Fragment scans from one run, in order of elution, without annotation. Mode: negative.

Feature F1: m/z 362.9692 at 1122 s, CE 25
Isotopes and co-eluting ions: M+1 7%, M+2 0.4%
118.9924;13|168.9894;40|202.0499;8|202.0788;100|202.1012;10|202.1074;5|202.1140;2|318.9796;34|319.9824;4

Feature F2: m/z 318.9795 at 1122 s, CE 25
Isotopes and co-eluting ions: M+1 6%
118.9923;41|168.9893;100|202.0445;2|202.0496;3|202.0788;62|202.0959;9|202.1006;6|202.1075;4|318.9797;73

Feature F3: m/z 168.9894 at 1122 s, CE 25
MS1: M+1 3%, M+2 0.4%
52.4080;3|86.6147;2|109.1912;2|126.1787;2|138.0092;2|150.9378;3|168.9893;100

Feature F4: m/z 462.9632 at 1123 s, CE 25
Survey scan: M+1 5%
168.9891;2|202.0788;100|202.1012;10|202.1073;5|202.8892;3

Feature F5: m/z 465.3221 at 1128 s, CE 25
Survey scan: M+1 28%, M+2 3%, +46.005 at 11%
202.0381;4|202.0501;10|202.0788;100|202.1012;10|202.1079;3|202.1137;5|202.8882;2|465.3221;37

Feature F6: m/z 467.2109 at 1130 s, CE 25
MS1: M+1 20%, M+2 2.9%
96.9598;28|202.0257;2|202.0443;5|202.0788;100|202.1012;11|202.1197;2|467.2119;8

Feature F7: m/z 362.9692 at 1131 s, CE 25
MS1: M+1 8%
118.9924;12|168.9894;39|202.0497;8|202.0788;100|202.1012;10|202.1146;3|318.9796;31|319.9835;4

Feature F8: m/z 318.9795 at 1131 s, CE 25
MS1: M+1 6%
118.9923;40|168.9893;100|202.0788;68|202.1009;8|202.1074;3|202.8882;2|318.9798;79

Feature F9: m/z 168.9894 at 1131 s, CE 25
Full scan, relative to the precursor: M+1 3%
52.8858;2|59.7391;2|81.7585;3|95.5301;2|100.4375;2|100.5287;2|114.0012;3|134.2467;2|153.7398;3|168.9894;100

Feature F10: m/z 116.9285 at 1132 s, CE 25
71.0498;2|73.0291;16|99.0086;2|99.9255;49|116.9282;100

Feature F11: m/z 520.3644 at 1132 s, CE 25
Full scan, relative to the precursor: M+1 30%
130.0871;3|202.0437;6|202.0788;100|202.1011;11|202.1075;4|202.8884;3

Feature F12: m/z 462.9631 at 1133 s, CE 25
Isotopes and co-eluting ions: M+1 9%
168.9893;2|202.0443;5|202.0499;6|202.0788;100|202.1013;10|202.1073;5|202.8852;2|418.9733;2

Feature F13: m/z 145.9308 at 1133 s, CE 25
51.0223;25|61.0451;30|83.0499;61|100.9333;63|101.0605;100

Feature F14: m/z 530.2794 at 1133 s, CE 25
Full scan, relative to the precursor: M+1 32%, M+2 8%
202.0380;3|202.0788;100|202.1012;10|202.1136;3

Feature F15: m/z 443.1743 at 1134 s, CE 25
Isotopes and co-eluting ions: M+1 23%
124.0766;4|202.0500;8|202.0788;100|202.1012;11|202.1140;2|202.8877;3|257.1663;4|443.1757;18

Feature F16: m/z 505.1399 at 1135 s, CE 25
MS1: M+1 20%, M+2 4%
202.0788;100|202.1010;10|202.1073;4|202.1136;2|202.8871;3|261.1251;3|505.1409;8

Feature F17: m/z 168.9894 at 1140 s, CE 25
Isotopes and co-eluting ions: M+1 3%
51.2303;3|55.6470;2|58.4037;3|63.9913;2|64.1891;3|65.6332;2|66.1042;3|67.4336;2|71.6111;3|112.7295;3|168.9893;100

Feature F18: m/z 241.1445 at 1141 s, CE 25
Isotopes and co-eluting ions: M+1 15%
150.9384;2|197.1547;22|201.0710;2|202.0383;4|202.0431;3|202.0504;8|202.0788;100|202.1012;10|202.1074;3|202.1135;4|241.1447;6

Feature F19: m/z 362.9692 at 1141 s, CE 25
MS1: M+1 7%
118.9924;14|168.9893;57|202.0788;100|202.1010;11|202.1075;5|202.1136;4|318.9798;51

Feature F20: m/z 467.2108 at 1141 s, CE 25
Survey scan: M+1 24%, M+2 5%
96.9598;57|202.0788;100|202.1012;10|202.1073;4|202.1136;3|421.2971;6|467.2120;19

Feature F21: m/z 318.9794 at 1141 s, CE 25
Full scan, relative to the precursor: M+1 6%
118.9923;44|168.9893;100|202.0788;64|202.1013;8|202.1074;3|202.1138;3|318.9797;85

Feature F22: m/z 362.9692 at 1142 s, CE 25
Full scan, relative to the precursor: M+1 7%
118.9923;14|168.9893;42|202.0788;100|202.1010;11|202.1074;6|318.9797;37|319.9839;3

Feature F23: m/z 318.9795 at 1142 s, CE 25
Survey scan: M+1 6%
118.9923;37|150.9386;2|168.9893;98|169.9927;4|202.0788;100|202.1012;12|202.1073;5|202.1138;3|202.8876;3|318.9797;69

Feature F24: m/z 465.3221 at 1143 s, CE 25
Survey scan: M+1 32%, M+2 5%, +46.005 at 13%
202.0499;8|202.0788;100|202.1011;9|202.1074;4|202.1139;2|202.8869;2|465.3220;79

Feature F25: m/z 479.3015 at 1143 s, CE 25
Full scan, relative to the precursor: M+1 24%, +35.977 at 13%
201.0711;3|202.0319;2|202.0447;3|202.0498;9|202.0788;100|202.1010;8|202.1143;3|202.8861;3|435.3116;32|436.3150;7|479.3018;8

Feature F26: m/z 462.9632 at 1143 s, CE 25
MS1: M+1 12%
202.0445;4|202.0499;8|202.0788;100|202.1012;11|202.8887;3|418.9746;3

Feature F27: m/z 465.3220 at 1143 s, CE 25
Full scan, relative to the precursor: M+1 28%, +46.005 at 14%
96.9599;50|202.0501;9|202.0788;100|202.1011;10|202.1075;3|202.8878;3|421.2957;6|465.3221;30

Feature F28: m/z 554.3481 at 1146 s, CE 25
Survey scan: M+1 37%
164.0717;14|202.0788;100|202.1011;11|202.1075;4|202.8875;2|554.3480;34

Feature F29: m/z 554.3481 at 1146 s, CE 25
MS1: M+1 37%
164.0716;11|202.0435;6|202.0788;100|202.1013;10|202.1074;5|554.3484;41

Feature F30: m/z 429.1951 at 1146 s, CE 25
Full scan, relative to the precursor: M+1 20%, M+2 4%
96.9598;3|202.0383;3|202.0788;100|202.1013;10|202.1074;5|429.1960;28

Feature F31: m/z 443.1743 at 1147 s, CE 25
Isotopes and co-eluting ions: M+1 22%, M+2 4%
202.0435;7|202.0788;100|202.1011;11|202.1078;6|202.8877;4

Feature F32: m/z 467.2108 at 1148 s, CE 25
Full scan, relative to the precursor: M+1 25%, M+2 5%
96.9598;46|202.0500;8|202.0788;100|202.1012;10|202.1143;3|421.2971;8|467.2121;14

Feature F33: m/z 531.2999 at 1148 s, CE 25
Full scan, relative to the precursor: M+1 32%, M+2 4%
202.0450;4|202.0498;8|202.0788;100|202.1011;8|202.1074;4|202.1145;2|202.8873;3|531.2999;47

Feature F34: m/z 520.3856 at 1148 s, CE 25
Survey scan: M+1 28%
202.0499;9|202.0788;100|202.1012;9|202.1144;3|283.2646;11

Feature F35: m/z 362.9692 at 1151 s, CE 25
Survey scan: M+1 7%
118.9923;19|168.9893;54|201.0711;2|202.0788;100|202.1010;12|202.1075;5|202.8874;3|318.9797;64|319.9834;3

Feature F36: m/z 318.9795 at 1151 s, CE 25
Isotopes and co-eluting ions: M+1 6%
118.9923;42|168.9893;100|202.0788;72|202.1010;8|202.1076;4|202.8891;3|318.9798;84

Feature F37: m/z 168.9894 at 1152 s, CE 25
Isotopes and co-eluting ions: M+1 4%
55.9536;3|77.0463;2|86.1184;3|90.0600;2|101.9073;3|116.1022;2|152.8634;3|168.9893;100

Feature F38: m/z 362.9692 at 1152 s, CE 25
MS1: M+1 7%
118.9923;15|150.9381;2|168.9893;38|202.0373;4|202.0788;100|202.1014;13|202.1071;4|202.1142;5|202.8851;2|318.9797;32|319.9834;3

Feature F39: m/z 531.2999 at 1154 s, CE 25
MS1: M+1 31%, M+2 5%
202.0788;100|202.1012;10|202.1074;5|202.1136;2|202.8885;3

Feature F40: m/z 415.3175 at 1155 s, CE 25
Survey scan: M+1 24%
102.0558;4|202.0440;6|202.0788;100|202.1011;12|202.1073;3|202.1196;2

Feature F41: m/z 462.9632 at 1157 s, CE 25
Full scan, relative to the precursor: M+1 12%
202.0434;5|202.0788;100|202.1012;9|202.1077;5|202.8895;2|418.9744;3

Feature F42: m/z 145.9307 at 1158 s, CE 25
83.0498;75|100.9332;100|101.0606;81|102.0557;45|118.9507;36

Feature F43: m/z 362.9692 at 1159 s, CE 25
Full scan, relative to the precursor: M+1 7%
118.9924;17|168.9893;61|202.0446;6|202.0497;9|202.0788;100|202.1012;10|202.1073;4|202.8869;3|318.9796;46|319.9822;3

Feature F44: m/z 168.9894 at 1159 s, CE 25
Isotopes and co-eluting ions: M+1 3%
52.4006;3|168.9893;100

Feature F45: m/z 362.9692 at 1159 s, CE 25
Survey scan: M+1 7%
118.9924;14|168.9894;35|169.9927;3|202.0788;100|202.1012;10|202.1075;5|202.8854;3|318.9795;30|319.9826;3

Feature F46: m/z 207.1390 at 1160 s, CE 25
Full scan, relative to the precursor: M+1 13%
101.9406;2|150.9358;2|150.9420;2|202.0443;4|202.0503;8|202.0788;100|202.1012;11|202.1197;2|202.8885;3|207.1391;30

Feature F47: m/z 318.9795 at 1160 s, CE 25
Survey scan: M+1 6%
118.9923;35|168.9893;100|202.0439;3|202.0500;3|202.0788;56|202.1010;6|202.1075;3|318.9798;68

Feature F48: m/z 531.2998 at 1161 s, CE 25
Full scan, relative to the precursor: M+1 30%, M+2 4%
202.0446;5|202.0499;8|202.0788;100|202.1012;10|202.1073;4|202.8880;3

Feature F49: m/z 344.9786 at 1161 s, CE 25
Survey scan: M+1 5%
202.0788;100|202.1012;11|202.1074;4|202.8881;2

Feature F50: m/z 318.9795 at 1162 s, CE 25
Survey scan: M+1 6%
118.9923;44|168.9893;97|169.9928;4|202.0434;4|202.0788;100|202.1013;13|202.1073;5|202.8875;3|318.9798;59

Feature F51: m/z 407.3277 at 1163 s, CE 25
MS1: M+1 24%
202.0496;9|202.0788;100|202.1013;11|202.1143;3|407.3289;12

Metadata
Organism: Homo sapiens
Instrument: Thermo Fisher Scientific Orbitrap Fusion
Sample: extract: methanol; material: infant stool; clinical group: maternal vitamin D sufficient (25-D >45 ng/mL); sample source: Infant Stool MS Ionization; vitamin d status: High
Title: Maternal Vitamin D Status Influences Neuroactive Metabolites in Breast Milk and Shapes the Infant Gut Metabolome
